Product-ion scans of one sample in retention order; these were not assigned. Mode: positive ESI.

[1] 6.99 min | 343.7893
86.0985, int 885
105.0331, int 565
124.9999, int 1468
131.0856, int 358
163.0623, int 433
163.0754, int 715
184.0477, int 452
184.0741, int 9999
185.0723, int 772
226.1540, int 395
264.2657, int 3672
265.2810, int 584
307.2362, int 471
342.1936, int 358

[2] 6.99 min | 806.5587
147.9843, int 268
184.0743, int 9999
185.0751, int 460
193.1512, int 245
204.0486, int 276
371.2629, int 207
476.2867, int 253
514.9998, int 222
537.2747, int 383
622.4839, int 291
666.4763, int 207
682.4605, int 375
722.5653, int 230
775.2484, int 215
779.5220, int 268
785.0233, int 222
786.5157, int 230
803.5118, int 291
804.5503, int 529
806.5681, int 3296

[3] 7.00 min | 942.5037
138.0558, int 4404
168.0663, int 1350
184.0762, int 1543
186.0758, int 3247
197.0374, int 1125
204.0868, int 7812
205.0913, int 1158
215.0573, int 1511
232.0820, int 1479
243.8727, int 1158
252.2681, int 1608
264.2686, int 9999
274.0901, int 3664
283.2844, int 1125
292.1049, int 2058
366.1404, int 6044
367.1559, int 2025
505.5016, int 1093
520.5049, int 2251
538.5135, int 1576
604.6074, int 1800
657.2298, int 4243
682.5523, int 1093
783.5333, int 1318
793.9137, int 1093
819.2609, int 1093
832.9000, int 1158
863.6237, int 1543

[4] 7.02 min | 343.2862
85.0626, int 511
85.0943, int 396
97.9274, int 446
104.1075, int 429
105.0336, int 429
121.1047, int 363
125.0016, int 380
125.1202, int 313
126.0056, int 693
132.0156, int 313
151.9427, int 330
163.0795, int 330
184.0076, int 643
184.0307, int 380
184.0737, int 9999
185.0761, int 347
226.0630, int 330
239.2196, int 396
250.2591, int 347
264.2299, int 495
264.2679, int 7177
265.2767, int 1435
266.2753, int 413
282.2728, int 578
315.2617, int 660
318.1847, int 478
341.7673, int 347
343.2843, int 1188

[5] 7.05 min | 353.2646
81.0181, int 202
86.0958, int 517
125.0004, int 714
184.0733, int 9999
185.0769, int 661
209.2109, int 208
221.2259, int 288
256.2681, int 544
262.2489, int 208
264.2684, int 6904
265.2705, int 1604
293.7102, int 208
331.3025, int 432
343.2903, int 842
344.2969, int 336
353.2622, int 490

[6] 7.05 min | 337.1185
142.1255, int 5237
149.1333, int 4602
157.1059, int 2698
184.0759, int 9999
220.9109, int 3335
269.0912, int 4921
278.8987, int 2540
319.1527, int 2698
333.6736, int 2858
335.1893, int 3970

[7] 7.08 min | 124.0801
84.9589, int 9999

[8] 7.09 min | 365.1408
90.9754, int 6585
128.9572, int 5609
139.0877, int 7804
145.0319, int 5367
181.1376, int 9757
184.0588, int 6585
236.9354, int 6097
271.9808, int 5609
363.2308, int 4632
363.3207, int 9999

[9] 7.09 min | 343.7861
79.0554, int 382
82.0675, int 809
97.1046, int 449
105.0353, int 539
109.1026, int 472
124.9979, int 1595
163.0750, int 652
184.0722, int 9999
185.0759, int 674
198.2136, int 472
239.2304, int 359
247.0790, int 494
256.2667, int 674
262.2580, int 696
264.2210, int 652
264.2705, int 6132
264.8888, int 696
265.1430, int 494
265.2684, int 1146
267.0897, int 607
291.0474, int 742
309.2070, int 562
327.1889, int 472
336.9226, int 494

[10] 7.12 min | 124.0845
81.0572, int 904
120.9802, int 603
124.0877, int 9999

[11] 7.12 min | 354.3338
82.0647, int 352
84.9913, int 413
86.0971, int 1582
122.0208, int 215
124.9978, int 877
128.0356, int 232
184.0331, int 284
184.0735, int 9999
185.0674, int 662
256.2599, int 249
263.8503, int 292
264.2370, int 860
264.2679, int 6235
265.2708, int 507
266.2775, int 215
278.1495, int 206
301.2873, int 310
313.2975, int 241
322.7598, int 275
331.3045, int 740
332.1887, int 206
343.2720, int 310
343.2937, int 352
343.7952, int 224

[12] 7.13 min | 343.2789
77.0376, int 298
81.0686, int 285
86.1030, int 529
87.0982, int 312
97.0995, int 326
109.1041, int 244
124.9963, int 692
184.0741, int 9999
185.0753, int 393
216.9654, int 217
218.9172, int 339
256.2680, int 909
264.2351, int 244
264.2706, int 4138
265.2688, int 1004
266.2745, int 271
267.9859, int 258
287.2039, int 420
291.2721, int 298
341.2438, int 502

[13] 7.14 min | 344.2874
83.0872, int 680
86.0982, int 454
124.9976, int 510
163.0726, int 1153
166.1542, int 321
184.0737, int 9999
185.0786, int 1985
208.2064, int 548
247.2439, int 340
250.2523, int 359
257.2645, int 378
262.2523, int 340
264.2075, int 624
264.2707, int 5991
265.2711, int 1568
281.1581, int 359
297.2908, int 473
338.8703, int 302

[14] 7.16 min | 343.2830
83.0857, int 428
86.1001, int 1089
89.0558, int 545
96.0804, int 603
97.0998, int 525
125.0015, int 409
127.1352, int 467
184.0744, int 9999
185.0757, int 331
194.1945, int 350
196.2019, int 447
201.1283, int 409
250.2496, int 311
256.2061, int 447
256.2646, int 389
264.2686, int 8559
265.2723, int 1595
266.2731, int 409
317.1744, int 564
343.2878, int 934

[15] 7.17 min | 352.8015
83.0870, int 272
86.0970, int 757
95.0867, int 341
109.0983, int 364
125.0017, int 561
184.0728, int 9999
185.0805, int 422
224.1751, int 399
239.2359, int 641
256.2593, int 330
262.2451, int 214
264.2374, int 648
264.2692, int 6694
265.2708, int 1509
266.2776, int 428
331.3098, int 312
343.2894, int 1092
343.7862, int 335
351.2527, int 295

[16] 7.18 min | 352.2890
82.0660, int 313
86.0972, int 472
95.0842, int 245
109.1027, int 395
124.9993, int 742
184.0727, int 9999
185.0762, int 467
239.2337, int 217
247.2417, int 241
256.2584, int 390
257.2676, int 260
263.8173, int 226
264.2693, int 6401
265.2730, int 1045
331.3005, int 443
343.2873, int 977

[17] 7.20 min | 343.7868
81.0709, int 367
86.1022, int 691
125.0030, int 669
163.0747, int 950
184.0725, int 9999
194.1954, int 389
237.2319, int 389
239.2374, int 734
256.2126, int 540
256.2756, int 648
263.2520, int 475
264.2696, int 7817
265.2765, int 1102
283.1624, int 389
304.1657, int 583
315.2514, int 453
327.3440, int 453

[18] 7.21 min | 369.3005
81.0721, int 1054
87.0631, int 810
96.0872, int 784
97.1027, int 460
104.0995, int 622
149.1395, int 622
172.9520, int 702
179.9824, int 1027
184.0728, int 568
191.9976, int 460
198.9691, int 622
211.0915, int 649
245.2267, int 486
261.1701, int 594
264.2603, int 486
265.2694, int 838
268.2699, int 540
276.0509, int 486
290.2842, int 649
301.1695, int 568
345.2170, int 568
358.2473, int 594
362.2640, int 622
362.7607, int 865
367.2228, int 486
369.2971, int 9999

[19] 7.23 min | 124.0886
115.9650, int 1278
116.9763, int 538
124.0883, int 9999

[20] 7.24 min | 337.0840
124.9995, int 2414
184.0795, int 9999
223.1565, int 2299
236.2373, int 3793
253.1813, int 3449
261.0631, int 2183
273.2165, int 2529
312.8833, int 2299
314.9882, int 1839
333.9040, int 2183

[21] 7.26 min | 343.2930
84.0811, int 453
85.1036, int 590
86.0977, int 748
96.0742, int 335
121.0657, int 413
124.9989, int 1279
163.0765, int 630
183.8315, int 315
184.0724, int 9999
185.0767, int 1023
191.0016, int 374
239.2298, int 551
244.0718, int 335
249.2570, int 354
250.1953, int 413
250.2273, int 433
253.2373, int 394
256.2612, int 886
257.2650, int 472
264.2710, int 3071
265.2711, int 886
265.9277, int 748
266.2651, int 433
324.3288, int 354

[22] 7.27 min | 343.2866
82.0670, int 349
86.0962, int 760
105.0316, int 304
109.1014, int 456
122.0721, int 456
125.0031, int 699
163.0761, int 365
171.1147, int 243
184.0743, int 9999
185.0760, int 1505
189.1161, int 425
197.0789, int 319
203.1725, int 258
204.9268, int 441
228.9763, int 365
236.2353, int 304
250.2502, int 365
256.2618, int 501
258.2755, int 410
264.2678, int 6186
265.2758, int 1550
307.2349, int 319
325.2574, int 243
335.2158, int 334
341.2639, int 608
343.2877, int 456

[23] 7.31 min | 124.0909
80.0478, int 555
115.9597, int 600
116.9664, int 355
124.0871, int 9999

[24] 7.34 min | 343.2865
81.0697, int 581
86.0979, int 685
96.0935, int 560
125.0012, int 1556
163.0750, int 913
163.1885, int 415
164.0805, int 477
169.1340, int 353
170.0440, int 581
184.0745, int 9999
185.0778, int 1805
256.2626, int 415
264.2035, int 498
264.2690, int 7904
265.2654, int 830
266.2813, int 664
292.1778, int 394
327.1188, int 415
341.1214, int 498
341.2580, int 892
341.3164, int 685

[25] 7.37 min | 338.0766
102.0957, int 2949
125.0016, int 1583
142.1230, int 2015
175.1088, int 2374
184.0742, int 9999
203.8266, int 1510
211.0334, int 2589
212.1995, int 1942
264.2779, int 1510
271.9908, int 1799
279.1936, int 1799
315.3558, int 2015
329.9034, int 1870
333.8748, int 1655

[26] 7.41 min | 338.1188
80.9489, int 1548
141.9905, int 1190
143.1122, int 2560
184.0742, int 9999
196.1394, int 1310
208.1041, int 2560
264.2743, int 1071
299.0992, int 1487
303.3044, int 952
312.9914, int 1190
336.2280, int 1012

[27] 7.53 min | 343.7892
85.1058, int 820
86.0982, int 796
87.0924, int 562
125.0039, int 1335
163.0773, int 749
164.0780, int 702
184.0731, int 9999
185.0535, int 562
185.0735, int 1476
209.0826, int 539
234.0419, int 375
239.2383, int 398
263.2605, int 515
264.2688, int 6606
264.9250, int 421
265.2697, int 1756
266.2700, int 445
290.8550, int 445
322.2691, int 726
335.2133, int 492

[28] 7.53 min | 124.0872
105.0441, int 401
124.0875, int 9999

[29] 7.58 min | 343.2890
79.0545, int 266
93.0731, int 266
104.1099, int 241
105.0337, int 317
109.1001, int 266
121.1063, int 228
123.0764, int 215
143.0075, int 253
163.0732, int 406
163.1013, int 393
184.0741, int 9999
187.1203, int 203
194.1890, int 367
235.2030, int 279
239.2361, int 215
250.2461, int 532
256.2637, int 760
264.1884, int 266
264.2353, int 304
264.2687, int 5854
265.0310, int 228
265.2739, int 1267
266.2746, int 494
298.1006, int 241
325.0826, int 253
325.2199, int 228
336.2792, int 279
341.3052, int 355

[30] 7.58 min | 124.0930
83.0625, int 6999
84.0468, int 9750
98.9856, int 9999

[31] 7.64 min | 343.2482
79.0434, int 343
86.0961, int 998
98.9869, int 499
124.9996, int 1217
135.1153, int 359
163.0739, int 796
165.0800, int 359
184.0742, int 9999
185.0710, int 374
199.1745, int 452
223.2319, int 281
256.2697, int 374
264.2690, int 4836
265.2724, int 608
284.3045, int 328
341.2516, int 312

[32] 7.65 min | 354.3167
85.1016, int 253
86.0986, int 270
87.1009, int 229
108.0512, int 204
110.1046, int 204
112.1137, int 204
125.0010, int 671
149.1308, int 262
158.9676, int 270
166.0538, int 229
184.0283, int 262
184.0736, int 9999
184.1441, int 294
185.0764, int 597
256.2635, int 229
264.2681, int 5732
265.2722, int 1512
266.2877, int 262
331.3080, int 532
343.2905, int 572
343.7726, int 245

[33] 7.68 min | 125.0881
115.9642, int 9999
116.9685, int 5787

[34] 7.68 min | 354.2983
85.0999, int 262
86.0962, int 490
102.0893, int 207
104.1111, int 221
125.0010, int 614
135.1159, int 372
184.0733, int 9999
185.0746, int 1103
224.1712, int 428
239.2236, int 228
256.2676, int 276
263.9338, int 200
264.2684, int 4951
265.2666, int 1020
266.2772, int 310
307.2456, int 276
313.2914, int 593
331.3029, int 241
343.7970, int 200
344.2880, int 255

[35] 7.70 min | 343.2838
85.1038, int 672
86.1005, int 428
93.0715, int 916
97.1011, int 1145
113.1304, int 351
151.1709, int 366
163.0729, int 275
163.1426, int 366
165.1643, int 305
184.0464, int 489
184.0753, int 9999
215.0014, int 321
225.1052, int 443
240.2271, int 321
250.1184, int 397
250.2519, int 351
256.2615, int 2107
262.2489, int 443
264.2104, int 504
264.2683, int 5449
264.3256, int 458
265.2699, int 1786
280.9095, int 351
299.2838, int 519
305.0802, int 290
341.1565, int 321
341.2313, int 489
341.2703, int 473

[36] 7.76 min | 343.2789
82.0663, int 461
86.0995, int 388
87.1062, int 631
105.0340, int 679
106.0374, int 704
121.1047, int 583
125.0001, int 1044
125.0875, int 485
163.0674, int 655
184.0719, int 9999
185.1173, int 607
252.8792, int 558
264.1006, int 655
264.2682, int 9779
265.2749, int 1068
282.9817, int 485
297.9821, int 437
300.8358, int 631
325.1973, int 485
341.1496, int 583

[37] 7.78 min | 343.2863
90.9755, int 367
124.9971, int 415
163.0785, int 606
184.0723, int 9999
185.0747, int 973
206.1892, int 271
206.8572, int 399
256.2649, int 1037
264.2687, int 3078
265.2491, int 446
265.2740, int 622
272.9497, int 287
299.9216, int 271
336.2740, int 287
341.2309, int 303
341.2733, int 606

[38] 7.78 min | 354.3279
75.0286, int 496
82.0690, int 317
85.0463, int 380
85.1027, int 760
86.0456, int 274
86.0976, int 201
95.0878, int 602
96.9221, int 201
98.9848, int 274
120.0778, int 253
131.0890, int 274
149.0923, int 232
151.1460, int 222
184.0731, int 9999
185.0674, int 222
224.1675, int 296
237.2399, int 253
256.2635, int 253
264.2675, int 6894
264.8061, int 243
265.2766, int 813
266.2781, int 359
313.2963, int 591
313.3207, int 370
318.1752, int 243
331.3033, int 496
343.2904, int 823
344.2890, int 243

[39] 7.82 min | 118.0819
76.9324, int 9999
85.0400, int 6861

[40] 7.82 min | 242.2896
85.1062, int 708
139.1265, int 472
182.1485, int 649
199.0714, int 826
210.9211, int 679
228.1236, int 649
242.2861, int 9999

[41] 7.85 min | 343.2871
82.9346, int 641
85.1026, int 713
125.0003, int 831
159.1163, int 428
162.9015, int 618
163.0760, int 618
184.0416, int 641
184.0740, int 9999
185.0759, int 1164
186.0770, int 594
209.2112, int 522
222.2221, int 522
226.9286, int 736
250.2482, int 499
256.2533, int 546
264.2393, int 665
264.2680, int 5580
265.2448, int 713
265.2656, int 831
322.2597, int 713
324.2805, int 380
341.2601, int 831

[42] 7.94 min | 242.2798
107.0584, int 4633
121.0304, int 5855
181.0923, int 4391
192.9108, int 4877
201.0765, int 8293
227.2315, int 9999

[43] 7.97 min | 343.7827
82.0675, int 554
85.0994, int 615
88.0783, int 1200
90.9840, int 1261
105.0337, int 1354
163.0740, int 523
184.0707, int 9999
206.8943, int 492
239.2385, int 831
250.2484, int 615
256.2654, int 800
264.2081, int 615
264.2621, int 4738
265.2700, int 2461
282.8161, int 492
308.7266, int 707
321.9438, int 738
337.7076, int 523
343.7796, int 892

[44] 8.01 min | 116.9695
92.9439, int 4250
94.9435, int 9999
116.9684, int 6249

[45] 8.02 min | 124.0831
116.9730, int 9999

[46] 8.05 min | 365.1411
90.9811, int 7247
125.0035, int 6499
135.0102, int 5248
142.0497, int 5248
157.1012, int 5750
158.9635, int 5248
159.9663, int 4748
184.0697, int 9999
199.0940, int 5750
296.8625, int 5499
298.9573, int 8497
305.1454, int 4500
313.0429, int 5000
319.1428, int 4500
363.2464, int 5499

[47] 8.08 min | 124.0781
84.0581, int 9999
101.9417, int 6919
116.9746, int 7176
117.9725, int 4358

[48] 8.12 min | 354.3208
85.1014, int 861
86.0804, int 361
95.0191, int 516
99.0634, int 671
100.1194, int 465
109.1003, int 447
115.0368, int 568
124.1100, int 465
124.9964, int 568
127.0962, int 361
135.1151, int 637
184.0211, int 602
184.0734, int 9999
185.0745, int 1222
208.2002, int 361
239.2358, int 895
264.2672, int 9657
265.2690, int 2737
267.2409, int 430
295.2838, int 533
313.2776, int 809
315.9670, int 654
320.9967, int 379
321.3095, int 361
331.3031, int 2392
332.3030, int 1377
343.7845, int 878
354.3249, int 2151

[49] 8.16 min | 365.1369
184.0721, int 541
204.0917, int 598
223.1371, int 684
242.8477, int 684
317.2090, int 627
325.0939, int 627
333.2778, int 854
363.2137, int 513
365.1364, int 9999

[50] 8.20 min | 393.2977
83.0860, int 1246
115.9677, int 655
125.0007, int 1016
138.1386, int 623
149.0217, int 3835
150.0238, int 918
164.0133, int 623
167.0173, int 853
168.9983, int 688
174.9909, int 688
175.0128, int 655
189.0219, int 820
198.9549, int 1311
205.0504, int 885
207.0408, int 1049
215.9671, int 655
221.1600, int 1114
229.0143, int 787
239.2196, int 885
265.0721, int 820
326.1613, int 885
333.1800, int 754
371.7697, int 853
372.7527, int 721
377.3293, int 655
383.1727, int 655
384.2517, int 820
393.2957, int 9999

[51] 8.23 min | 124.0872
83.0572, int 235
124.0860, int 9999

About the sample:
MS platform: impact
Method: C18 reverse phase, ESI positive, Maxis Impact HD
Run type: blank
Data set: Malawi Legume Study
